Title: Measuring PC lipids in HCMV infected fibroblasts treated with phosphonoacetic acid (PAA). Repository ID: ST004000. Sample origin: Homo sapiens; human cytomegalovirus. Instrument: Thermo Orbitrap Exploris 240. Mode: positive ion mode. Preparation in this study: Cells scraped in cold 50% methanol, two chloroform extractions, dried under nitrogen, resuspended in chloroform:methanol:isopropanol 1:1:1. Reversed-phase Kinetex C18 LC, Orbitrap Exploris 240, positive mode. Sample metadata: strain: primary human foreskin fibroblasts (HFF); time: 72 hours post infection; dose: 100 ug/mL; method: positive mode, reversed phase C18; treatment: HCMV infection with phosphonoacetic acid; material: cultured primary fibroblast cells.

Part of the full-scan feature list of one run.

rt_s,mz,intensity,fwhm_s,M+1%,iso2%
715,772.6965,7.9e5,6,50,-
715,721.5892,7.4e5,5,43,-
715,697.5895,6.6e5,5,61,-
715,786.7119,5.5e5,6,58,-
715,776.7276,5.3e5,6,66,-
715,810.7548,4.3e5,6,56,-
715,748.6961,4.3e5,6,54,-
715,743.6451,2.5e5,4,48,-
715,852.8007,1.4e5,6,82,-
715,444.4045,1.0e5,15,-,-
715,530.4202,8.7e4,23,-,-
716,687.5475,4.7e5,6,63,-
716,762.7122,4.1e5,8,45,-
716,213.2044,7.9e4,7,-,-
717,948.7790,4.6e5,4,85,-
717,1315.2029,3.7e5,4,116,-
717,1320.1584,2.3e5,4,110,-
717,1032.8764,2.1e5,5,55,-
717,532.3993,1.6e5,74,-,-
717,274.2741,1.2e5,29,-,-
717,633.5577,1.1e5,7,-,-
717,507.4231,9.6e4,7,-,-
718,879.7410,8.6e5,8,49,22
718,982.8790,7.3e5,8,67,-
718,940.8322,6.0e5,8,81,-
718,968.8624,5.8e5,9,70,-
718,954.8480,4.7e5,7,78,-
718,1061.8498,3.2e5,6,72,-
718,678.6179,3.1e5,5,-,-
718,948.8042,3.1e5,12,68,-
718,903.7414,3.1e5,7,51,-
718,919.7152,2.1e5,7,-,-
718,649.5913,1.5e5,6,-,-
718,394.3463,8.2e4,13,-,-
719,920.8594,5.5e5,13,59,-
719,895.7152,3.4e5,9,81,-
719,694.7184,1.8e5,18,-,-
719,841.7247,1.6e5,7,-,-
719,201.2043,1.1e5,9,-,-
719,467.3826,8.7e4,16,-,-
719,640.6621,8.1e4,9,-,-
720,611.1844,8.2e4,8,-,-
721,225.2092,1.5e5,10,-,-
721,946.7349,9.6e4,6,-,-
721,431.2375,9.1e4,13,-,-
722,1008.8947,6.2e5,8,82,-
722,966.8479,5.5e5,7,90,-
722,994.8797,4.0e5,7,81,-
722,980.8642,3.4e5,9,92,-
722,886.7854,1.7e5,16,-,-
722,640.2975,1.3e5,35,-,-
722,367.3360,1.1e5,9,-,-
722,355.0697,6.3e4,12,-,-
723,800.7275,8.5e5,5,60,-
723,1648.4468,6.1e5,5,88,59
723,721.5892,4.6e5,5,50,-
723,1646.4479,2.8e5,4,135,-
723,929.7567,2.4e5,9,83,-
723,1674.4606,1.6e5,5,118,-
723,704.6337,1.3e5,12,-,-
723,711.6802,1.1e5,11,-,-
723,724.5336,9.8e4,12,-,-
723,536.1656,6.7e4,15,-,-
724,772.6966,5.4e5,5,58,-
724,659.5738,4.4e5,6,-,-
724,786.7119,4.2e5,6,60,-
724,654.6183,4.1e5,5,49,-
724,696.6657,3.7e5,5,58,-
724,660.5772,3.3e5,5,-,-
724,738.7082,2.9e5,12,-,-
724,566.8882,1.7e5,73,-,-
724,419.3155,1.3e5,21,-,-
724,838.8382,9.3e4,10,-,-
724,209.0806,7.3e4,8,-,-
724,821.1903,7.2e4,8,-,-
725,947.8820,3.6e5,9,53,-
725,798.7121,2.3e5,4,42,-
725,867.7413,2.2e5,6,64,-
725,422.3269,8.6e4,11,-,-
726,784.6962,4.4e5,5,44,-
726,826.7432,2.6e5,4,76,-
726,974.8159,1.7e5,15,69,-
726,591.4364,1.2e5,8,-,-
726,496.4197,1.1e5,12,-,-
726,562.4465,1.0e5,19,-,-
726,699.2555,9.5e4,8,-,-
726,236.1725,9.0e4,8,-,-
726,485.4680,8.0e4,7,-,-
727,984.8947,8.6e5,19,64,-
727,942.8481,6.7e5,15,59,-
727,956.8636,4.9e5,10,73,-
727,820.5207,2.5e5,11,-,-
727,992.8632,1.7e5,5,54,-
727,425.4463,1.5e5,19,-,-
727,913.8045,1.1e5,10,-,-
728,829.7253,5.9e5,5,56,-
728,845.6992,2.4e5,5,64,-
728,1034.9115,1.4e5,8,-,-
728,453.3664,1.4e5,14,-,-
728,488.8722,8.2e4,8,-,-
729,545.4390,1.3e5,7,-,-
729,379.9163,1.2e5,19,-,-
730,1087.8673,1.4e5,6,-,-
730,778.5539,9.4e4,25,-,-
731,912.8011,2.2e5,9,-,-
731,675.6073,2.1e5,4,-,-
731,258.1800,1.1e5,7,-,-
731,444.4047,1.0e5,11,-,-
732,888.8011,7.9e5,11,62,27
732,762.7118,6.9e5,11,61,-
732,624.6403,4.8e5,187,-,-
732,652.6713,3.9e5,59,-,-
732,713.5633,2.4e5,5,-,-
732,685.5889,1.3e5,8,-,-
733,680.6339,6.0e5,6,48,-
733,1317.2188,3.8e5,4,-,-
733,1322.1730,3.7e5,4,94,-
733,1246.0192,2.6e5,5,86,-
733,665.4602,2.3e5,20,-,-
733,458.4201,2.1e5,7,-,-
734,1896.7398,7.1e5,4,141,88
734,698.6811,6.4e5,6,61,-
734,1037.8501,3.4e5,5,89,-
734,1480.3237,2.2e5,4,-,-
734,686.2015,2.0e5,10,-,-
734,938.8163,2.0e5,7,-,-
734,282.2215,1.6e5,47,-,-
734,778.5898,1.1e5,18,-,-
734,592.4573,9.4e4,9,-,-
735,774.7123,7.2e5,4,47,-
735,802.7430,5.8e5,6,71,-
735,663.5477,5.2e5,4,-,-
735,788.7284,4.5e5,4,-,-
735,971.8823,3.7e5,17,-,-
735,739.5785,2.4e5,4,-,-
735,495.4136,3.5e5,3,-,-
737,950.8169,5.9e5,17,82,-
737,371.3155,5.1e5,45,-,-
737,339.3451,4.7e5,348,-,-
737,1722.4660,4.7e5,6,-,-
737,832.2400,4.5e5,9,-,-
737,1035.9149,2.2e5,8,-,-
737,546.4150,2.2e5,13,-,-
737,338.2841,1.8e5,19,-,-
738,243.2107,8.5e5,5,-,-
738,1010.9108,7.8e5,12,-,-
738,225.1961,7.5e5,778,-,-
738,257.2263,5.4e5,5,-,-
738,259.2419,5.2e5,6,-,-
738,287.2732,5.1e5,7,-,-
738,809.5641,4.3e5,5,-,-
738,905.7569,4.3e5,12,57,-
738,371.3669,4.2e5,10,-,-
738,215.1795,3.6e5,5,-,-
738,273.2577,3.6e5,7,-,-
738,256.0460,3.5e5,12,-,-
738,1532.3568,3.3e5,6,-,-
738,681.4836,3.2e5,15,-,-
738,203.1793,2.9e5,4,-,-
738,590.4331,2.8e5,14,-,-
738,229.1950,2.7e5,7,-,-
738,367.3763,2.6e5,10,-,-
738,247.2419,2.4e5,4,-,-
738,394.2934,2.2e5,22,-,-
738,228.2322,2.0e5,41,-,-
738,482.4051,1.8e5,23,-,-
738,518.3833,1.7e5,12,-,-
739,838.7857,5.6e5,9,84,-
739,682.6493,3.4e5,7,-,-
739,761.2198,3.0e5,12,-,-
739,436.3250,2.9e5,24,-,-
739,313.2890,2.5e5,6,-,-
739,698.2550,2.2e5,12,-,-
740,969.8677,4.8e5,13,-,-
740,639.6588,2.8e5,54,-,-
740,219.1743,2.7e5,271,-,-
740,472.4358,2.3e5,24,-,-
740,538.5386,2.0e5,34,-,-
740,653.6745,1.7e5,52,-,-
741,790.7438,2.0e5,4,-,-
742,914.8166,4.8e5,11,51,-
742,1307.2347,3.6e5,4,80,-
742,1346.2529,2.9e5,4,56,-
742,824.7699,1.8e5,7,-,-
742,1001.8930,9.9e4,6,-,-
743,923.7459,6.8e5,6,71,-
743,1011.9139,6.5e5,12,-,-
743,996.8948,6.4e5,14,66,-
743,931.7721,5.0e5,6,-,-
743,814.7426,2.3e5,6,-,-
743,976.8319,2.3e5,5,-,-
743,661.5890,2.1e5,8,-,-
743,1351.2094,2.0e5,5,-,-
744,968.8635,6.8e5,11,-,-
744,786.7120,5.5e5,5,59,-
744,982.8792,5.0e5,7,73,-
744,828.7585,3.3e5,5,64,-
744,800.7276,2.9e5,5,-,-
744,820.5207,1.9e5,21,-,-
744,760.6976,1.7e5,4,-,-
744,869.7562,1.7e5,6,74,-
744,1350.2051,1.4e5,4,-,-
744,957.7875,1.4e5,6,-,-
744,888.8006,8.5e4,7,-,-
745,952.8317,8.5e5,12,72,28
745,1036.9262,4.0e5,7,57,-
745,1089.8814,2.6e5,6,98,-
745,1022.9109,2.5e5,7,59,-
745,950.9019,1.8e5,6,-,-
745,590.4774,1.0e5,19,-,-
745,906.2594,9.7e4,22,-,-
746,715.5792,4.5e5,6,71,-
746,721.6603,3.9e5,7,70,-
746,994.8792,3.2e5,9,61,-
746,1371.2650,3.0e5,5,78,-
746,1008.8956,2.4e5,5,50,-
746,707.4909,8.2e4,18,-,-
746,761.5890,8.0e4,8,-,-
747,430.9135,5.4e5,455,-,-
747,940.8321,3.4e5,7,50,22
747,667.6903,3.0e5,50,-,-
747,383.3671,1.7e5,8,-,-
747,958.7920,1.4e5,7,-,-
748,882.7917,1.8e5,6,-,-
748,496.4203,1.1e5,11,-,-
748,485.4673,9.5e4,9,-,-
748,230.2114,7.6e4,8,-,-
749,834.7905,2.2e5,7,-,-
749,883.7947,1.6e5,4,-,-
749,895.7726,1.5e5,7,-,-
749,908.8082,1.2e5,5,89,-
749,790.5591,1.1e5,15,-,-
749,431.2375,1.1e5,29,-,-
749,562.4462,1.0e5,17,-,-
750,975.9132,4.2e5,6,32,-
750,1795.4853,2.7e5,5,118,109
750,1824.4957,1.5e5,4,-,-
750,896.7748,1.4e5,6,-,-
750,379.9165,1.0e5,17,-,-
750,732.6649,8.8e4,6,-,-
750,311.2346,8.0e4,7,-,-
750,489.3129,7.7e4,12,-,-
750,424.8969,6.1e4,7,-,-
751,978.8480,2.3e5,12,76,-
751,675.6046,1.9e5,4,-,-
751,907.2598,1.1e5,6,76,-
751,575.1744,6.5e4,9,-,-
752,770.6809,5.6e5,6,49,-
752,812.7277,2.1e5,6,61,-
752,226.2166,1.7e5,13,-,-
752,854.7743,1.4e5,5,-,-
752,918.8828,1.4e5,8,-,-
752,670.6487,1.2e5,4,-,-
752,306.2903,8.0e4,11,-,-
752,531.4623,7.5e4,5,-,-
753,908.8637,8.3e5,7,61,27
753,682.6497,6.4e5,6,50,-
753,687.6050,4.3e5,6,45,-
753,767.7458,2.1e5,9,-,-
753,703.5782,1.1e5,10,-,-
753,596.6085,8.9e4,5,-,-
753,835.2391,7.3e4,5,-,-
754,1012.9260,6.3e5,18,-,-
754,916.8325,4.6e5,9,60,-
754,857.7567,4.2e5,6,63,-
754,998.9098,4.2e5,19,76,-
754,933.7880,2.6e5,17,53,-
754,873.7307,1.8e5,5,-,-
754,626.2819,1.1e5,23,-,-
754,318.2445,1.0e5,16,-,-
754,561.1591,7.4e4,11,-,-
755,970.8791,5.9e5,17,73,-
755,741.5945,2.3e5,5,63,-
756,725.6207,7.3e5,5,49,-
756,790.7434,5.6e5,6,68,25
756,819.5168,3.5e5,23,-,-
756,949.7618,1.6e5,9,72,-
756,471.4521,6.6e4,9,-,-
756,207.1857,6.4e4,7,-,-
757,1013.9299,4.9e5,17,-,-
757,767.5835,1.7e5,18,-,-
757,248.0255,8.7e4,16,-,-
759,899.7464,4.4e5,7,67,23
759,566.8881,2.2e5,22,-,-
759,1274.0492,2.0e5,5,79,-
759,277.1796,1.4e5,18,-,-
759,570.4574,1.2e5,18,-,-
759,517.4466,9.4e4,21,-,-
759,762.2193,8.4e4,7,-,-
760,423.3255,7.6e4,9,-,-
760,612.1819,7.4e4,8,-,-
761,1010.9110,2.0e5,11,84,-
761,549.2405,1.7e5,18,-,-
761,753.5685,1.3e5,28,-,-
761,708.6648,1.3e5,5,-,-
761,526.4309,1.1e5,7,-,-
761,467.4932,8.9e4,8,-,-
761,724.5335,8.9e4,19,-,-
761,558.4514,7.3e4,44,-,-
761,217.1071,7.3e4,16,-,-
761,996.8947,3.8e5,10,60,-
761,1038.9418,3.8e5,10,77,-
761,1024.9259,2.6e5,12,78,-
761,959.8038,1.5e5,10,69,-
762,925.7614,6.0e5,5,65,29
762,788.7276,4.2e5,8,-,-
762,830.7748,3.6e5,7,68,-
762,789.7311,3.6e5,6,-,-
762,802.7433,2.8e5,6,61,-
762,576.4174,2.8e5,233,-,-
762,751.6365,2.7e5,6,-,-
762,816.7583,2.7e5,8,-,-
762,1871.5006,2.4e5,5,61,-
762,1307.2434,2.2e5,4,-,-
762,660.6136,1.3e5,20,-,-
762,1301.0679,1.3e5,4,-,-
762,867.8206,1.3e5,9,-,-
763,1328.2215,6.5e5,4,114,60
763,670.6494,6.3e5,5,62,-
763,726.7122,5.9e5,4,58,-
763,740.7233,5.6e5,9,48,-
763,1065.8830,3.3e5,5,64,-
763,691.5790,3.1e5,6,53,-
763,810.7902,2.4e5,5,53,-
763,488.8721,1.2e5,19,-,-
763,760.5844,1.1e5,67,-,-
763,298.2112,9.3e4,13,-,-
763,533.4391,8.6e4,13,-,-
763,497.3816,8.5e4,9,-,-
764,386.3784,2.4e5,4,-,-
764,624.8468,1.0e5,31,-,-
764,591.4365,8.4e4,18,-,-
764,596.6087,8.1e4,15,-,-
765,1349.2811,6.0e5,5,112,57
765,1354.2367,3.1e5,5,111,-
765,866.8171,2.7e5,8,-,-
765,835.2388,1.1e5,72,-,-
765,422.3263,8.6e4,32,-,-
765,453.4777,7.7e4,13,-,-
766,717.5945,5.5e5,5,49,-
766,1047.9832,1.5e5,5,75,-
766,699.2560,1.1e5,24,-,-
766,444.4046,1.0e5,15,-,-
766,394.3468,8.5e4,6,-,-
766,205.0859,6.6e4,15,-,-
767,1000.9262,8.7e5,6,63,-
767,1380.2529,5.0e5,5,92,-
767,987.9138,3.9e5,11,-,-
767,935.8034,3.4e5,8,69,-
767,1091.8981,3.3e5,5,106,-
767,942.8483,3.1e5,8,61,-
767,506.4200,1.9e5,8,-,-
767,724.6789,1.8e5,5,-,-
767,577.4209,1.3e5,18,-,-
767,951.7773,1.1e5,11,86,-
767,564.4255,1.1e5,32,-,-
767,530.4200,9.3e4,12,-,-
767,262.1519,6.4e4,8,-,-
768,836.8064,5.8e5,6,65,-
768,920.8999,3.0e5,7,85,-
768,734.6810,2.7e5,5,-,-
768,906.8839,2.6e5,6,55,-
768,878.8532,2.5e5,6,80,-
768,980.8630,2.5e5,13,81,-
768,274.2740,1.3e5,42,-,-
768,578.4410,1.2e5,9,-,-
768,860.8062,1.1e5,5,-,-
768,300.0721,9.0e4,35,-,-
768,719.4358,8.0e4,13,-,-
768,468.3891,6.4e4,13,-,-
769,892.8327,4.7e5,9,65,-
769,279.0933,2.2e5,30,-,-
769,694.7184,2.0e5,13,-,-
769,829.7626,1.7e5,4,-,-
769,892.8688,1.7e5,5,-,-
769,562.4015,1.1e5,26,-,-
769,612.1824,6.6e4,10,-,-
770,814.7435,4.2e5,5,70,-
770,856.7902,3.3e5,6,54,-
770,842.7732,2.6e5,5,50,-
770,777.6516,2.1e5,4,-,-
770,362.9262,1.7e5,30,-,-
770,799.7074,1.6e5,4,-,-
770,906.2593,1.0e5,14,-,-
770,207.1856,7.0e4,22,-,-
771,1022.9107,1.3e5,9,59,-
771,968.8635,9.7e4,7,75,-
771,790.5592,7.0e4,15,-,-
772,904.8693,1.9e5,7,73,-
772,932.9001,1.7e5,6,72,-
772,1064.9582,1.3e5,10,75,-
772,238.1024,6.4e4,9,-,-
773,862.8222,4.1e5,8,69,22
773,946.9161,2.2e5,8,51,-
773,918.8849,1.7e5,6,44,-
773,1006.8797,1.3e5,12,-,-
773,1946.5212,1.3e5,5,-,-
773,981.2780,9.7e4,5,74,-
773,738.5494,8.9e4,66,-,-
773,743.6102,8.8e4,4,-,-
